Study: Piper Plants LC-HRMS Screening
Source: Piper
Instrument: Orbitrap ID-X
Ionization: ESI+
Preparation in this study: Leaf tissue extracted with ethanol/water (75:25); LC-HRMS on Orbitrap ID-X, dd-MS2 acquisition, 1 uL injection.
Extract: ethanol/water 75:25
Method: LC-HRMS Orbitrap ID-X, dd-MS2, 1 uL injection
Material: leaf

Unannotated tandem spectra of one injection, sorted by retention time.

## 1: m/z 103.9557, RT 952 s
(58.065, 31)
(60.081, 100)
(62.929, 95)
(95.933, 5)

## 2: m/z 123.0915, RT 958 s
(53.039, 1)
(55.054, 6)
(65.039, 2)
(67.042, 5)
(67.054, 3)
(79.054, 4)
(80.050, 3)
(80.058, 5)
(81.070, 3)
(82.065, 31)
(96.052, 1)
(108.069, 2)
(108.077, 2)
(123.092, 100)

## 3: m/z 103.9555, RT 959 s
(56.049, 6)
(58.065, 20)
(60.081, 100)
(62.929, 77)

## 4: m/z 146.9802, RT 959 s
(64.927, 100)
(79.054, 4)
(95.049, 1)
(105.954, 8)
(106.066, 1)
(123.965, 11)
(132.069, 1)
(146.981, 2)

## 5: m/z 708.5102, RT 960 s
(89.061, 2)
(133.087, 1)
(383.146, 4)
(439.211, 25)
(495.151, 2)
(495.189, 4)
(495.274, 100)
(551.338, 40)
(607.400, 8)
(708.506, 1)

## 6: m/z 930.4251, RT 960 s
(119.085, 100)
(143.086, 3)
(311.295, 11)
(377.054, 14)
(406.374, 4)
(455.103, 6)
(495.129, 5)
(571.165, 25)
(611.192, 15)
(649.212, 34)
(689.243, 51)
(729.282, 9)
(767.290, 17)
(807.314, 13)

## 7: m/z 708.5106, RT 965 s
(89.061, 2)
(133.088, 1)
(383.150, 6)
(439.214, 25)
(495.152, 3)
(495.190, 5)
(495.277, 100)
(551.237, 2)
(551.341, 41)
(607.406, 7)

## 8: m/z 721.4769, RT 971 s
(83.086, 3)
(93.070, 3)
(95.087, 12)
(97.102, 3)
(107.086, 2)
(109.103, 8)
(121.102, 2)
(123.118, 3)
(148.999, 100)
(263.240, 3)
(443.261, 3)
(467.261, 8)
(575.512, 14)
(597.494, 9)

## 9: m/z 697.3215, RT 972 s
(225.140, 12)
(226.147, 12)
(267.150, 32)
(303.150, 11)
(491.210, 10)
(551.263, 10)
(591.260, 37)
(592.264, 9)
(609.281, 11)
(618.248, 9)
(619.258, 22)
(623.287, 24)
(651.282, 100)
(668.287, 10)

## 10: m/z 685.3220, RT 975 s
(479.244, 15)
(508.276, 23)
(509.255, 37)
(522.262, 24)
(523.266, 25)
(524.276, 64)
(525.283, 70)
(535.266, 18)
(551.265, 100)
(552.270, 53)
(569.274, 14)
(607.210, 22)
(611.283, 20)
(612.293, 24)

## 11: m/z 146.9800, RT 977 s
(64.927, 100)
(79.054, 4)
(95.049, 1)
(105.954, 13)
(106.065, 1)
(123.964, 7)
(132.068, 1)

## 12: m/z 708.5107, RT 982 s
(89.056, 1)
(89.061, 2)
(133.088, 1)
(383.150, 5)
(439.139, 1)
(439.214, 27)
(495.152, 3)
(495.189, 5)
(495.277, 100)
(551.236, 1)
(551.341, 39)
(607.405, 6)
